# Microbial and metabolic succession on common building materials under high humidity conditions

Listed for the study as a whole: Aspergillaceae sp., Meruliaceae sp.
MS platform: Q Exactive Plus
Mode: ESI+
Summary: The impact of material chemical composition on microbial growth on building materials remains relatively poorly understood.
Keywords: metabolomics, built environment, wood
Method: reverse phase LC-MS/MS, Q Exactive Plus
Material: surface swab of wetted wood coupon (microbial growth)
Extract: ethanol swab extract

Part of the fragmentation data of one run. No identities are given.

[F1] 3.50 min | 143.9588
strong (>30%): 84.960
medium (5-30%): 55.054 103.955 104.008 122.019
weak (<5%): 83.085 85.945 97.101 121.966 126.972

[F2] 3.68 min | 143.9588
strong (>30%): 84.960
medium (5-30%): 97.101 103.955 104.008 122.019
weak (<5%): 55.054 83.085 85.945 126.972

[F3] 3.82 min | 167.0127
strong (>30%): 84.960
medium (5-30%): 73.065 105.963 111.021 124.957 125.986 149.023 149.045
weak (<5%): 59.049 103.956 107.086 108.961 125.964 126.972 142.967

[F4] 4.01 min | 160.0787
strong (>30%): 113.963
medium (5-30%): 56.942 72.937 75.026 92.052 97.969 118.032 127.979 133.065 141.958
weak (<5%): 55.935 96.961 128.951 136.042

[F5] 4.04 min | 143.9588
strong (>30%): 84.960
medium (5-30%): 97.101 103.955 104.008 122.019
weak (<5%): 55.054 69.070 83.085 85.945 102.013 121.966 125.096 126.972

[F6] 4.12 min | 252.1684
strong (>30%): 120.057 149.023
medium (5-30%): 59.049 86.108 121.060 130.966 150.027 152.046 162.101 163.075 194.941 212.037

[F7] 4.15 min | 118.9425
strong (>30%): 91.054
medium (5-30%): 115.964
weak (<5%): 58.065 75.026 77.005 77.023 88.004 100.956 102.013

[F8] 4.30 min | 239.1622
strong (>30%): 105.033 163.075
medium (5-30%): 59.049 165.093 212.168
weak (<5%): 91.054 141.865 144.979 169.145

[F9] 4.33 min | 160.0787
strong (>30%): 113.964
medium (5-30%): 55.935 56.942 72.937 75.026 92.052 96.961 97.969 118.032 127.979 133.065 141.958
weak (<5%): 117.934 128.950 136.042

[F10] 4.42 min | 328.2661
strong (>30%): 75.026 98.984
weak (<5%): 93.036 137.013 139.008 233.035 272.828 283.858 286.216

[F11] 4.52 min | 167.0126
strong (>30%): 84.960
medium (5-30%): 73.065 105.963 111.020 124.956 126.972 142.967 149.023
weak (<5%): 59.049 103.955 105.033 107.085 108.961 121.101 125.964 125.986 149.045

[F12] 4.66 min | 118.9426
strong (>30%): 91.054
medium (5-30%): 56.965 75.026 102.013 115.964
weak (<5%): 58.065 77.022 78.999

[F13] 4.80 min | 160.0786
strong (>30%): 113.964
medium (5-30%): 55.935 56.942 72.937 75.026 92.053 96.961 97.969 118.032 127.979 128.950 133.065 141.958
weak (<5%): 114.965 117.935 136.043

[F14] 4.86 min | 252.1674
strong (>30%): 120.057 149.023
medium (5-30%): 59.049 98.984 121.060 130.966 150.027 152.046 157.206 163.075 194.940 224.799

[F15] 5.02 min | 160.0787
strong (>30%): 113.964
medium (5-30%): 56.942 72.937 75.026 92.052 97.969 118.032 133.065 141.958
weak (<5%): 96.961 127.980 128.950

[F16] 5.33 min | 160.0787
strong (>30%): 113.964
medium (5-30%): 56.942 72.937 75.026 92.052 97.969 118.032 127.979 133.065 141.958
weak (<5%): 55.935 96.961 128.951

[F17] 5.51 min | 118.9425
strong (>30%): 91.054
medium (5-30%): 56.942 75.026 115.964 118.943
weak (<5%): 56.965 58.065 72.937 77.023 102.013

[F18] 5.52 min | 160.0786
strong (>30%): 113.964
medium (5-30%): 56.942 72.937 75.026 92.052 97.969 118.032 127.979 133.065 141.958
weak (<5%): 55.935 90.947 96.961 117.070 128.951 136.042

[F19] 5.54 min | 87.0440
strong (>30%): 56.965 87.044
medium (5-30%): 61.007 70.012 70.065
weak (<5%): 70.980 72.937

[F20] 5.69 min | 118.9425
strong (>30%): 91.054
medium (5-30%): 88.004 102.013 115.964
weak (<5%): 56.965 58.065 75.026 77.005 77.023 78.998

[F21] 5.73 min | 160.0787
strong (>30%): 113.963
medium (5-30%): 55.935 56.942 72.937 75.026 92.052 96.961 97.969 118.032 127.979 128.950 133.064 141.958
weak (<5%): 74.042 117.070 117.935 136.042

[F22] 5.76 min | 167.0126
strong (>30%): 84.960
medium (5-30%): 73.065 105.963 111.020 126.971 149.024
weak (<5%): 59.049 85.945 121.101 124.956 125.964 125.986 142.967 149.045

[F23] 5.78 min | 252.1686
strong (>30%): 120.057 149.023
medium (5-30%): 59.049 105.034 121.061 125.001 150.026 152.047 153.813 163.075 190.793 194.941

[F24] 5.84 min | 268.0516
strong (>30%): 177.090 195.101
medium (5-30%): 77.973 98.984 110.999 164.027 167.957 182.828

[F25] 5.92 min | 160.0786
strong (>30%): 113.964
medium (5-30%): 56.942 72.937 75.026 92.052 97.969 118.032 133.064 141.958
weak (<5%): 55.935 74.042 96.961 114.966 117.935 127.979 128.951 136.042

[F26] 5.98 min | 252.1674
strong (>30%): 120.057 149.023
medium (5-30%): 59.049 105.034 121.060 130.967 152.047 162.101 163.076 232.067
weak (<5%): 54.043

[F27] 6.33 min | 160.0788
strong (>30%): 113.963 118.032
medium (5-30%): 55.935 56.942 72.937 75.026 92.052 97.969 128.951 133.065 136.042 141.958
weak (<5%): 74.042 96.961 117.070 127.979

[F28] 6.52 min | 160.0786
strong (>30%): 113.964 118.032
medium (5-30%): 55.935 56.942 72.937 74.042 75.026 92.053 97.969 127.979 133.065 136.042 141.958
weak (<5%): 90.948 96.961 117.070 128.951

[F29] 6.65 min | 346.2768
strong (>30%): 75.026 286.220 304.231
medium (5-30%): 93.037 117.073 287.223
weak (<5%): 242.230

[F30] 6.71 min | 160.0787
strong (>30%): 113.964 118.032
medium (5-30%): 55.935 56.942 72.937 74.042 75.026 92.053 96.961 97.969 128.951 133.065 136.043 141.958
weak (<5%): 117.071 127.979

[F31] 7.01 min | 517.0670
strong (>30%): 343.997
medium (5-30%): 265.988 277.988 316.001 344.035 345.001
weak (<5%): 163.840 239.088 264.980 318.733 334.013

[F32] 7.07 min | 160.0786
strong (>30%): 75.026 113.963 118.032
medium (5-30%): 55.935 56.942 72.937 74.042 92.052 96.961 97.969 127.979 128.950 133.064 136.042 141.958
weak (<5%): 93.036 117.070 117.959

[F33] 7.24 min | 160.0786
strong (>30%): 75.026 92.052 113.964 118.032
medium (5-30%): 55.935 56.942 72.937 74.042 96.961 97.969 117.935 127.979 128.951 133.065 136.042 141.959
weak (<5%): 117.071 117.959

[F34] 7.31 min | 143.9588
strong (>30%): 84.960
medium (5-30%): 97.101 103.955 104.008 122.019
weak (<5%): 55.054 61.007 83.085 85.945 102.013 121.966

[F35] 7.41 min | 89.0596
strong (>30%): 56.965 61.029 70.065 72.044 72.080
medium (5-30%): 89.059

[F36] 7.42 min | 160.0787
strong (>30%): 75.026 92.052 113.964 118.032
medium (5-30%): 55.935 56.942 72.937 74.042 96.961 97.969 117.959 128.950 133.065 136.042 141.958
weak (<5%): 93.036 117.072 127.979

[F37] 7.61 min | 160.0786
strong (>30%): 75.026 92.052 113.964 118.032
medium (5-30%): 56.942 72.937 74.042 93.036 96.961 97.969 128.951 133.065 136.042 141.959
weak (<5%): 55.934 117.071 117.959 135.945

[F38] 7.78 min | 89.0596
strong (>30%): 56.965 61.029 70.065 72.044 72.081
medium (5-30%): 89.060

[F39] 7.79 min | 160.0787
strong (>30%): 75.026 92.052 113.964 118.032
medium (5-30%): 55.935 56.942 72.937 74.042 96.960 97.969 128.950 133.064 136.042 141.958
weak (<5%): 93.036 95.085 117.959 127.979

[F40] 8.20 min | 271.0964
strong (>30%): 131.049 132.052 137.060 177.036 184.046 235.028 236.031 271.094
medium (5-30%): 163.006 175.075 186.042 187.075 188.080 193.051 199.051 201.047 239.021 255.065

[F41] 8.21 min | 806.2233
strong (>30%): 345.041
medium (5-30%): 346.046 366.056 368.071 384.066
weak (<5%): 396.067 432.087

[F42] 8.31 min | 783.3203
strong (>30%): 137.060 167.070 187.075 217.086
medium (5-30%): 175.076 189.091 205.086 218.090 219.101 247.097 291.101 293.116 309.111 311.127 321.111 323.127 341.138 353.137

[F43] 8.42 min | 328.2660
strong (>30%): 75.026 98.984 137.059
medium (5-30%): 175.076 187.074 286.220
weak (<5%): 65.093 117.073 123.044 169.126 283.886 304.230

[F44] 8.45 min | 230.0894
strong (>30%): 230.088
medium (5-30%): 60.003 69.070 96.947 96.961 103.962 109.101 121.008 128.951 130.928 131.050 131.932 135.922 137.096 155.085 157.050

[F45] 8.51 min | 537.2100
strong (>30%): 137.060 281.051
medium (5-30%): 128.022 149.045 151.074 175.076 181.050 239.267 241.087 254.109 299.061 317.892 321.112 335.127 347.128 354.431 472.439

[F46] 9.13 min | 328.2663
strong (>30%): 75.026 98.984
medium (5-30%): 137.060 232.894
weak (<5%): 61.893 72.021 117.073

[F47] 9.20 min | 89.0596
strong (>30%): 70.065 72.044 72.080
medium (5-30%): 61.028 89.059

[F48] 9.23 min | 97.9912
strong (>30%): 56.050 56.965 72.937 81.070

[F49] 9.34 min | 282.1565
strong (>30%): 107.049 133.065 147.080 187.111
medium (5-30%): 108.052 134.068 145.064 151.028 161.096
weak (<5%): 121.064 148.083 149.024 213.889

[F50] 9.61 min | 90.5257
strong (>30%): 56.965 72.081
medium (5-30%): 65.039

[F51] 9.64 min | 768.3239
strong (>30%): 137.060
medium (5-30%): 131.049 151.038 151.075 161.059 165.054 175.075 187.075 189.091 199.076 217.086 250.130 285.112 297.112 335.128 347.128 365.138 608.284

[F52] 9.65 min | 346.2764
strong (>30%): 75.026 137.059 286.219 304.230
medium (5-30%): 117.073 133.064 163.075 287.221
weak (<5%): 93.036 105.070 131.049 137.097 164.079 193.158 211.167 275.201 293.211

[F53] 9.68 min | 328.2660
strong (>30%): 75.026 98.984
medium (5-30%): 117.073 135.044 137.060 163.075 175.075 304.232 309.386
weak (<5%): 86.988 117.159 211.076

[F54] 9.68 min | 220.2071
strong (>30%): 220.206
medium (5-30%): 55.054 57.070 80.113 89.060

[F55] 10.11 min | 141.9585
strong (>30%): 61.008 70.013 79.018
medium (5-30%): 56.965 77.020
weak (<5%): 60.045 86.026

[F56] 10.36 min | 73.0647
strong (>30%): 73.065
medium (5-30%): 56.418

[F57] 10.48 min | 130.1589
strong (>30%): 113.963
medium (5-30%): 72.937 77.999 87.004 112.967 127.979
weak (<5%): 68.993 89.059 111.968 130.159

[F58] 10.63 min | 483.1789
strong (>30%): 149.023 317.153
medium (5-30%): 223.076 225.091 237.092 247.112 248.083 249.090 261.091 302.130 315.139 316.146 351.063
weak (<5%): 133.028 209.096 263.070 275.106 301.123

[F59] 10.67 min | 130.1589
strong (>30%): 113.963
medium (5-30%): 72.937 77.999 87.004 112.967 127.979 130.159
weak (<5%): 68.993 82.996 89.060 111.968

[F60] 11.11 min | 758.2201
strong (>30%): 73.047 149.045 221.084 281.051 299.061 341.016
medium (5-30%): 225.041 239.096 282.051 285.011 326.966 344.976 355.070 359.029
weak (<5%): 167.056 209.011 227.023 595.593

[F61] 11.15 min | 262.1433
strong (>30%): 75.026 262.143
medium (5-30%): 161.096
weak (<5%): 89.961 93.036 167.011 179.107 221.117 239.144 258.151

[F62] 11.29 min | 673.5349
strong (>30%): 75.026 117.073
medium (5-30%): 286.219 304.229 328.266

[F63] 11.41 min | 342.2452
strong (>30%): 75.026 301.140
medium (5-30%): 54.078 56.086 63.006 105.033 109.102 117.073 163.075 173.131 301.218

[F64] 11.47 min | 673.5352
strong (>30%): 75.026
medium (5-30%): 93.036 117.073 286.219 304.229 328.265

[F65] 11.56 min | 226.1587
strong (>30%): 226.159
medium (5-30%): 99.969 114.956 117.979 143.959 186.222
weak (<5%): 57.034 98.961 105.033 115.964 132.965 134.056 139.988 140.995

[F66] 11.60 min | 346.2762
strong (>30%): 75.026 286.219
medium (5-30%): 117.073 242.229 287.221 304.229
weak (<5%): 93.036 230.211

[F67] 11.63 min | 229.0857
strong (>30%): 229.086
weak (<5%): 101.965 187.224 214.063 215.928

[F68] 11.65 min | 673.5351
strong (>30%): 75.026 117.073
medium (5-30%): 93.037 286.219 304.230 328.267
weak (<5%): 89.041

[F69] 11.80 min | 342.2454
strong (>30%): 75.026 301.140
medium (5-30%): 105.034 117.073 172.144 318.920 327.928

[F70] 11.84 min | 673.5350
strong (>30%): 75.026
medium (5-30%): 93.037 117.073 286.219 304.230 328.266

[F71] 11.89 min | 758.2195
strong (>30%): 73.047 149.045 221.084 281.050 299.061 341.017
medium (5-30%): 91.057 167.055 209.011 225.043 227.021 239.095 282.051 285.009 326.965 344.974 355.068 359.026

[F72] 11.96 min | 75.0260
strong (>30%): 51.876 55.297 57.205 58.065 59.073 65.375

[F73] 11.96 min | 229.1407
strong (>30%): 229.141
medium (5-30%): 101.965 186.216 187.225
weak (<5%): 74.992 95.049 136.917 145.016 213.054

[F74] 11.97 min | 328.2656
strong (>30%): 75.026
medium (5-30%): 93.037 117.073 286.220 304.230
weak (<5%): 89.042
